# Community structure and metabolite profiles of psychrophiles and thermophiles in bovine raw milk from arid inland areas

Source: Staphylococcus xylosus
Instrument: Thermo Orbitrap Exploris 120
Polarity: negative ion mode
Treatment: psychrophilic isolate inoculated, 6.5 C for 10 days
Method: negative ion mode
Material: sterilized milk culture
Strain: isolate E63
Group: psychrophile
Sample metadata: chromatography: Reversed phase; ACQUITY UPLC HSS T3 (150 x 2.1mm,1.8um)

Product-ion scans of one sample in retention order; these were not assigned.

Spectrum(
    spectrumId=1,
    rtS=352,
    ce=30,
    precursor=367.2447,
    m_z=np.array([81.1483, 194.2036, 76.3185, 63.1475, 100.8698, 60.5652]),
    h=np.array([10000, 9964, 9755, 9625, 9402, 8335])
)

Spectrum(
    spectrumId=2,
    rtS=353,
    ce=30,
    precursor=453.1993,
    m_z=np.array([120.9604, 243.1090, 299.3596, 178.1601, 336.7750, 209.8234, 210.7982]),
    h=np.array([10000, 1184, 922, 907, 879, 828, 807])
)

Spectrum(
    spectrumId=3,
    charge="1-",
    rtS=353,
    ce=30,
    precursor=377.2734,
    m_z=np.array([182.3617, 68.7262, 63.9447, 68.7507, 77.7224, 50.4695]),
    h=np.array([10000, 9482, 9453, 9155, 9111, 8833])
)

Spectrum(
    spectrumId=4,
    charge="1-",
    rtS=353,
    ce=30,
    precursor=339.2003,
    m_z=np.array([339.2006, 322.1846]),
    h=np.array([10000, 93])
)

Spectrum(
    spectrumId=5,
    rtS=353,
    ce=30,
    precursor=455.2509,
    m_z=np.array([391.2355, 409.2464, 392.2401, 410.2487]),
    h=np.array([10000, 9302, 981, 958])
)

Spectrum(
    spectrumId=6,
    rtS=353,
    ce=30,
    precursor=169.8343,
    m_z=np.array([134.8659, 169.8344, 132.8682, 125.0251, 54.9832]),
    h=np.array([10000, 3672, 2620, 2197, 617])
)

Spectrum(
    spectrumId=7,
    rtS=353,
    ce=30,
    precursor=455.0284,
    m_z=np.array([391.2349, 409.2453, 120.9604, 419.0514, 296.8704, 175.9769]),
    h=np.array([10000, 7979, 709, 629, 547, 502])
)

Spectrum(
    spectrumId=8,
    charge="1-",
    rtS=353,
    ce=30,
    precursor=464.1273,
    m_z=np.array([61.9885, 419.0522]),
    h=np.array([10000, 152])
)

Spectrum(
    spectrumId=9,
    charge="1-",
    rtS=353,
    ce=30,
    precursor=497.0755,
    m_z=np.array([461.0984, 462.1040, 269.2509, 308.8559, 188.7848, 178.2204]),
    h=np.array([10000, 1530, 1356, 912, 898, 798])
)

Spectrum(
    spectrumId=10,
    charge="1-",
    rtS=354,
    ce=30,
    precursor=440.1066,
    m_z=np.array([269.0339, 270.0334, 375.1652, 271.0330, 376.1674, 99.9267]),
    h=np.array([10000, 5840, 5469, 5034, 4900, 1177])
)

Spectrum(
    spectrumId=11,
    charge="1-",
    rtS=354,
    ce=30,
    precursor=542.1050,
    m_z=np.array([61.9884, 509.0530, 437.0118, 317.9439, 276.8800, 139.9469]),
    h=np.array([10000, 753, 742, 692, 676, 577])
)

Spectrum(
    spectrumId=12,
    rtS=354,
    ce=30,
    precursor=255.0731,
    m_z=np.array([109.8121, 115.3027, 230.3506, 219.8456, 234.5369]),
    h=np.array([10000, 9042, 8976, 8922, 8539])
)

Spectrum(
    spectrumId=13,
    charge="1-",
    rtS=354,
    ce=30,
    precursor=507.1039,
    m_z=np.array([461.0992, 462.0996, 347.0109, 329.0010, 479.1116, 281.2502, 61.9886, 449.0620]),
    h=np.array([10000, 1522, 506, 420, 194, 162, 139, 138])
)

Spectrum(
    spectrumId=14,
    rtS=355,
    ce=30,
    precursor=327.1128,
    m_z=np.array([281.2862, 195.3305, 58.3327]),
    h=np.array([10000, 6281, 6083])
)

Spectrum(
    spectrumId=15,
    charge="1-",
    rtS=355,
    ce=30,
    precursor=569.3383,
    m_z=np.array([391.2349, 392.2386, 523.3376, 391.2944, 249.8050, 86.0337, 230.8844]),
    h=np.array([10000, 825, 711, 686, 444, 417, 403])
)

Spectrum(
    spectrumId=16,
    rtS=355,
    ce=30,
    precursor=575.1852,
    m_z=np.array([274.8816, 388.9684, 173.0463, 406.9796, 389.0614, 389.9700, 129.0559, 369.0567, 275.8841, 288.9740, 409.8073, 110.1475, 279.1330]),
    h=np.array([10000, 7480, 4585, 2214, 1288, 1234, 1163, 911, 891, 728, 688, 641, 635])
)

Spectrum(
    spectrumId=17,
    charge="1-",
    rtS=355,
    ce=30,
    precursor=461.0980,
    m_z=np.array([461.0990, 329.0026, 347.0128, 215.9249, 419.9073, 62.0206, 301.8307]),
    h=np.array([10000, 3215, 964, 526, 497, 461, 440])
)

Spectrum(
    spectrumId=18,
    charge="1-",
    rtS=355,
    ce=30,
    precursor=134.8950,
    m_z=np.array([134.8951, 134.8674, 134.0476, 134.9222, 134.9394, 134.9161]),
    h=np.array([10000, 675, 108, 70, 64, 54])
)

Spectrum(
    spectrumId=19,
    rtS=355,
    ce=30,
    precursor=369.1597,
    m_z=np.array([239.8849, 182.2193, 74.9677, 248.0904, 83.9284]),
    h=np.array([10000, 9547, 8531, 8145, 7505])
)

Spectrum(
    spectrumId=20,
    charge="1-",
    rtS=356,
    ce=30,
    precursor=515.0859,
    m_z=np.array([347.0117, 461.0987, 348.0135, 469.2150, 462.0995, 346.9633, 383.1245, 214.9156, 345.9948, 60.9422, 112.9870, 250.0658]),
    h=np.array([10000, 2217, 809, 478, 401, 212, 195, 176, 176, 164, 160, 141])
)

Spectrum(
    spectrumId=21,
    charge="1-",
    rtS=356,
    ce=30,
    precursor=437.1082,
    m_z=np.array([269.0344, 401.1319, 270.0355, 152.9969, 314.3652]),
    h=np.array([10000, 680, 672, 455, 199])
)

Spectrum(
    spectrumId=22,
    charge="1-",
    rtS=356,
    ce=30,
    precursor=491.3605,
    m_z=np.array([433.2643, 434.2677, 433.3382, 261.1113, 204.1424]),
    h=np.array([10000, 1028, 685, 485, 398])
)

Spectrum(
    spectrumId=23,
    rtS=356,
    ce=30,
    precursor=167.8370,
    m_z=np.array([132.8682, 167.8374, 144.8154, 46.9215]),
    h=np.array([10000, 4343, 865, 795])
)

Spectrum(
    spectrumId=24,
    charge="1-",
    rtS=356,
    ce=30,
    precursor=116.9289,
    m_z=np.array([116.9289, 99.9260]),
    h=np.array([10000, 196])
)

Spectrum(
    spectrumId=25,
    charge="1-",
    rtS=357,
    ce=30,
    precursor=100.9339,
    m_z=np.array([100.9339, 73.0297, 59.0139]),
    h=np.array([10000, 127, 50])
)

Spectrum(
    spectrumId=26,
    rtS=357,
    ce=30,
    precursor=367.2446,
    m_z=np.array([69.8325, 76.6446]),
    h=np.array([10000, 8762])
)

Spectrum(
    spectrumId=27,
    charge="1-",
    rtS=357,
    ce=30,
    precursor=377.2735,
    m_z=np.array([65.1995, 259.0548, 112.2511, 185.3207, 158.7544, 227.5075, 105.2696]),
    h=np.array([10000, 9404, 9219, 9072, 8999, 8877, 8760])
)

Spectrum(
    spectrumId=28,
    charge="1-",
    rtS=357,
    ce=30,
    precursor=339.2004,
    m_z=np.array([339.2010, 338.2103, 339.2565]),
    h=np.array([10000, 1249, 189])
)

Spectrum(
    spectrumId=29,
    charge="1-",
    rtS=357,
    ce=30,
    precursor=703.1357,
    m_z=np.array([255.2334, 281.2486, 477.0722, 497.0789, 457.0692, 357.0360, 253.2181, 377.0421]),
    h=np.array([10000, 8755, 8340, 8203, 7588, 5679, 4595, 4446])
)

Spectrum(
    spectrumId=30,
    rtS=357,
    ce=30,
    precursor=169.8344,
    m_z=np.array([134.8660, 169.8347, 132.8686, 125.0250]),
    h=np.array([10000, 3132, 2443, 1714])
)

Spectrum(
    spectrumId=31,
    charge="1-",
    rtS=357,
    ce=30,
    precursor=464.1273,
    m_z=np.array([61.9885, 405.2307]),
    h=np.array([10000, 130])
)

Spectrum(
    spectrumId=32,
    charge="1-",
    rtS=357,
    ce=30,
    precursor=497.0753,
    m_z=np.array([461.0996, 462.0992, 275.9134, 255.2545, 330.2304, 306.8097, 233.2237]),
    h=np.array([10000, 1425, 1130, 988, 964, 939, 912])
)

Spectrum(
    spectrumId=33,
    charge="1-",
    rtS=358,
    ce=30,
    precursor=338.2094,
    m_z=np.array([338.2096, 96.9603, 278.7075]),
    h=np.array([10000, 1117, 110])
)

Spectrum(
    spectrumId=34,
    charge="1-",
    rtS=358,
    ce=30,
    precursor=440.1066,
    m_z=np.array([269.0351, 271.0352, 71.3205, 66.1388, 69.6390, 68.2601]),
    h=np.array([10000, 6582, 4260, 4023, 3713, 3301])
)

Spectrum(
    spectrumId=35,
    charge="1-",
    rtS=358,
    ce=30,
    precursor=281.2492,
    m_z=np.array([281.2492, 280.2369, 281.1120]),
    h=np.array([10000, 106, 62])
)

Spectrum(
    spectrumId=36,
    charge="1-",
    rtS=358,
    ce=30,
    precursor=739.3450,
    m_z=np.array([337.2067, 338.2089, 98.0308, 279.2330, 183.1232]),
    h=np.array([10000, 629, 468, 420, 386])
)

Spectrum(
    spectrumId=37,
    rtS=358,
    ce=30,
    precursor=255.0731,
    m_z=np.array([132.5687, 69.3747, 50.1066, 65.1349, 56.7852, 127.7036, 176.8374]),
    h=np.array([10000, 9632, 9470, 9228, 8993, 8523, 8445])
)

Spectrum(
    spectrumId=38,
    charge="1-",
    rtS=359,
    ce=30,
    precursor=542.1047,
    m_z=np.array([61.9885, 276.8788, 274.8823, 356.0952, 79.0993, 213.9011, 73.9503]),
    h=np.array([10000, 923, 848, 737, 691, 629, 617])
)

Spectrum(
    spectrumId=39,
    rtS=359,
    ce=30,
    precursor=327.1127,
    m_z=np.array([281.2858, 75.1518, 106.7277, 79.0639, 128.5943, 69.5844]),
    h=np.array([10000, 3838, 3326, 3298, 3100, 2630])
)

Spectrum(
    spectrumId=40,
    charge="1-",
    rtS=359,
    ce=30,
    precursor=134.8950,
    m_z=np.array([134.8951, 134.8675, 134.0476, 134.9221, 134.9397, 134.9163]),
    h=np.array([10000, 641, 87, 68, 67, 52])
)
